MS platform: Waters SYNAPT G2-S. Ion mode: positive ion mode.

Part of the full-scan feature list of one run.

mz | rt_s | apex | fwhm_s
281.045 | 90 | 3.5e3 | 7
317.020 | 90 | 3.4e3 | 11
837.086 | 90 | 3.4e3 | 20
875.112 | 90 | 2.7e3 | 4
634.035 | 90 | 2.5e3 | 18
450.050 | 90 | 2.4e3 | 20
897.094 | 90 | 2.0e3 | 5
863.989 | 90 | 1.8e3 | 4
815.103 | 90 | 1.8e3 | 5
791.132 | 90 | 1.5e3 | 5
919.037 | 90 | 1.1e3 | 6
590.988 | 91 | 6.7e3 | 9
415.956 | 91 | 6.6e3 | 7
602.096 | 91 | 6.3e3 | 6
722.057 | 91 | 5.6e3 | 6
274.016 | 91 | 5.4e3 | 6
569.007 | 91 | 5.3e3 | 5
700.076 | 91 | 5.2e3 | 5
820.033 | 91 | 4.5e3 | 4
547.023 | 91 | 3.7e3 | 7
842.014 | 91 | 3.5e3 | 5
666.983 | 91 | 2.9e3 | 5
645.000 | 91 | 2.5e3 | 5
678.094 | 91 | 2.5e3 | 5
744.028 | 91 | 2.4e3 | 7
853.124 | 91 | 2.4e3 | 4
580.114 | 91 | 2.3e3 | 5
710.947 | 91 | 2.1e3 | 6
557.895 | 91 | 2.1e3 | 6
688.963 | 91 | 1.9e3 | 6
534.081 | 91 | 1.9e3 | 4
480.985 | 91 | 1.6e3 | 7
787.089 | 91 | 1.6e3 | 5
738.024 | 91 | 1.4e3 | 5
875.087 | 91 | 1.1e3 | 5
518.111 | 91 | 1.1e3 | 6
265.072 | 92 | 6.1e3 | 5
476.123 | 92 | 5.4e3 | 5
323.074 | 92 | 5.2e3 | 5
460.147 | 92 | 4.1e3 | 8
465.014 | 92 | 3.5e3 | 5
618.066 | 92 | 3.2e3 | 5
513.932 | 92 | 2.5e3 | 7
798.050 | 92 | 2.5e3 | 4
786.941 | 92 | 2.4e3 | 5
363.048 | 92 | 1.9e3 | 5
397.944 | 92 | 1.8e3 | 4
808.923 | 92 | 1.8e3 | 5
864.001 | 92 | 1.7e3 | 4
263.146 | 92 | 1.6e3 | 5
403.039 | 92 | 1.5e3 | 5
584.973 | 92 | 1.4e3 | 6
760.011 | 92 | 1.4e3 | 5
633.897 | 92 | 1.1e3 | 9
425.019 | 92 | 8.7e2 | 8
404.845 | 93 | 3.0e3 | 9
347.070 | 93 | 2.1e3 | 5
262.907 | 93 | 2.0e3 | 9
453.908 | 93 | 1.8e3 | 8
288.859 | 93 | 1.8e3 | 10
393.966 | 93 | 1.8e3 | 4
234.014 | 93 | 1.4e3 | 30
764.961 | 93 | 1.0e3 | 4
775.831 | 93 | 8.7e2 | 7
204.098 | 94 | 6.4e3 | 15
205.068 | 94 | 2.8e3 | 5
306.870 | 94 | 1.7e3 | 21
426.829 | 94 | 1.6e3 | 7
266.877 | 94 | 1.3e3 | 13
216.098 | 94 | 8.4e2 | 4
263.992 | 95 | 4.2e3 | 11
382.865 | 95 | 2.9e3 | 8
524.803 | 95 | 1.4e3 | 7
244.897 | 95 | 1.0e3 | 5
386.835 | 95 | 9.5e2 | 8
569.015 | 95 | 9.2e2 | 4
502.815 | 95 | 9.1e2 | 5
353.970 | 95 | 8.9e2 | 27
435.894 | 95 | 6.9e2 | 5
633.878 | 95 | 5.3e2 | 5
266.998 | 95 | 4.7e2 | 6
272.058 | 95 | 4.5e2 | 6
406.941 | 97 | 1.5e3 | 21
390.962 | 97 | 7.9e2 | 10
239.107 | 97 | 6.4e2 | 11
655.867 | 97 | 6.3e2 | 6
413.911 | 97 | 5.5e2 | 12
277.977 | 97 | 5.4e2 | 17
384.067 | 98 | 9.0e2 | 4
517.879 | 98 | 7.2e2 | 7
393.960 | 98 | 6.7e2 | 12
308.964 | 98 | 5.9e2 | 18
126.948 | 98 | 4.9e2 | 6
354.023 | 99 | 2.8e3 | 11
397.931 | 99 | 9.6e2 | 10
286.088 | 99 | 8.5e2 | 10
260.862 | 99 | 7.2e2 | 5
398.834 | 99 | 6.9e2 | 6
245.065 | 99 | 6.0e2 | 6
375.954 | 99 | 5.9e2 | 7
